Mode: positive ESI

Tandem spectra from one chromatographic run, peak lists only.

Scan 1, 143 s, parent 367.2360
Large (>40%): 91.0585 105.0748 117.0749 128.0672 129.0741 131.0905 141.0755 155.0904 165.0752 167.0912

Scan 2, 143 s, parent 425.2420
Large (>40%): 425.2384
Medium (10-40%): 259.1014
Small (<10%): 147.0806 149.0634 169.0043 191.0769 257.1235 260.1031 407.2227 408.2348

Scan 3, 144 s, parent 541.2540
Large (>40%): 229.0910 328.1744 347.1190 379.2001 423.2238 523.2481 541.2513
Medium (10-40%): 424.2272 497.2297 524.2497

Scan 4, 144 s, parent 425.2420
Large (>40%): 259.1010 425.2424
Small (<10%): 91.0589 149.0620 160.1288 246.1238 259.1344 260.1066 313.1880 407.2296

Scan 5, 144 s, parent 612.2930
Large (>40%): 407.2304
Medium (10-40%): 228.0548 408.2348
Small (<10%): 213.0971 217.1264 241.0919 409.2365

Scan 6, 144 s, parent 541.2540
Large (>40%): 229.0910 347.1191 379.2006 423.2268 523.2435 541.2556
Medium (10-40%): 141.0219 328.1737 405.2143 497.2264

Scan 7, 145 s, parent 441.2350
Large (>40%): 247.1030 397.2104 441.2378
Medium (10-40%): 248.1088 398.2138
Small (<10%): 112.0803 265.0848 283.2730 284.2774 423.2230

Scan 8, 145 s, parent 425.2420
Large (>40%): 259.1042 425.2436
Medium (10-40%): 297.0965
Small (<10%): 147.0535 149.0602 180.1042 213.0825 217.1307 245.1221 407.2249

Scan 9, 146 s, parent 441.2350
Large (>40%): 247.1025 397.2106 441.2369
Medium (10-40%): 398.2119
Small (<10%): 248.1054 283.2662 285.1482 399.2124 423.2206 424.2317

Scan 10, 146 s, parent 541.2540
Large (>40%): 229.0909 347.1217 423.2245 523.2427 541.2568
Medium (10-40%): 285.1509 328.1738 379.1994 405.2179 424.2302

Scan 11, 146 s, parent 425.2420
Large (>40%): 425.2411
Medium (10-40%): 259.1010 313.1899
Small (<10%): 145.1017 163.0780 165.0798 259.1363 260.1071 314.1838 407.2324

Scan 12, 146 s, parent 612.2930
Large (>40%): 407.2314
Medium (10-40%): 228.0551 408.2350
Small (<10%): 213.0940 217.1283 229.0639 241.0934 409.2367

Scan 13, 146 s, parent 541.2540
Large (>40%): 229.0929 347.1208 379.1985 423.2267 497.2207 541.2546
Medium (10-40%): 405.2141 424.2319 523.2399 524.2468

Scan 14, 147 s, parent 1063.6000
Large (>40%): 226.2610
Medium (10-40%): 136.0783 227.2583 250.1276 278.1226 327.3125 331.1332 369.3127 438.3433 534.3661

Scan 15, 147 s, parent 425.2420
Large (>40%): 425.2414
Medium (10-40%): 259.1010
Small (<10%): 117.0734 149.0654 217.1300 220.1998 260.1076 297.1100 313.1846 314.1924

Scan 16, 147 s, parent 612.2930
Large (>40%): 407.2307
Medium (10-40%): 228.0564 408.2350
Small (<10%): 217.1264 241.0924

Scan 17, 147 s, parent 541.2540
Large (>40%): 229.0920 347.1186 423.2262 541.2537
Medium (10-40%): 141.0202 257.0881 379.1974 405.2134 497.2276 523.2472

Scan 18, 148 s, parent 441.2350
Large (>40%): 247.1006 397.2087 441.2378
Medium (10-40%): 248.1090 398.2162
Small (<10%): 130.0659 145.0523 169.0919 305.0852 323.0987

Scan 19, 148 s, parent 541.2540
Large (>40%): 347.1201 423.2267
Medium (10-40%): 137.0395 142.0880 229.0912 379.2010 424.2231 497.2241 523.2539 541.2556

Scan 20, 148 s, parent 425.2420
Large (>40%): 425.2447
Medium (10-40%): 149.0589 259.0995
Small (<10%): 119.0913 131.0945 141.0744 245.1248 313.2013 314.1939 407.2336

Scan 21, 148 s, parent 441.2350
Large (>40%): 247.1022 397.2139 441.2340
Medium (10-40%): 95.0885 248.1057 263.0341 305.0874 398.2097
Small (<10%): 223.1594 296.9158

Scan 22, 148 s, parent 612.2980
Large (>40%): 407.2296 408.2321
Medium (10-40%): 228.0559
Small (<10%): 117.0722 128.1119 241.0898 261.1275 295.1747 374.1624 404.0698

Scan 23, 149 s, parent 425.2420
Large (>40%): 259.1019 425.2401
Small (<10%): 128.0658 141.9799 245.1069 246.1321 372.2052 381.2248 389.2184 407.2321

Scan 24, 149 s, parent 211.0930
Large (>40%): 115.0591 169.0819 193.0832
Medium (10-40%): 140.0551 166.0694 167.0671 168.0744 192.0745
Small (<10%): 170.0854 211.0944

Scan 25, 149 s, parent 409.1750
Large (>40%): 409.1723
Medium (10-40%): 159.1195 169.1044 258.1310
Small (<10%): 93.0750 105.0739 119.0895 143.0878 145.1059 158.0798

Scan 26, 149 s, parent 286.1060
Large (>40%): 268.0952 286.1067
Medium (10-40%): 140.0541 241.0828 242.0901 257.1028 267.0889 269.0982
Small (<10%): 167.0697 214.0706

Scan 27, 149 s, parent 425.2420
Large (>40%): 259.1003 425.2419
Medium (10-40%): 91.0580 213.0855 389.2172 407.2389
Small (<10%): 117.0709 189.0963 246.1276 408.2352

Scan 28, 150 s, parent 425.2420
Large (>40%): 425.2438
Medium (10-40%): 91.0581 117.0711 134.9888 185.1329 195.0285 246.1272 256.1560 259.1046 281.0965

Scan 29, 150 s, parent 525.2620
Large (>40%): 407.2308
Medium (10-40%): 363.2036 408.2334
Small (<10%): 91.0586 117.0746 213.0982 217.1271 364.2099 409.2314 423.2262

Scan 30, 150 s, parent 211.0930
Large (>40%): 115.0590 140.0554 169.0820 193.0826
Medium (10-40%): 166.0691 167.0668 168.0738 192.0747
Small (<10%): 170.0863 211.0939
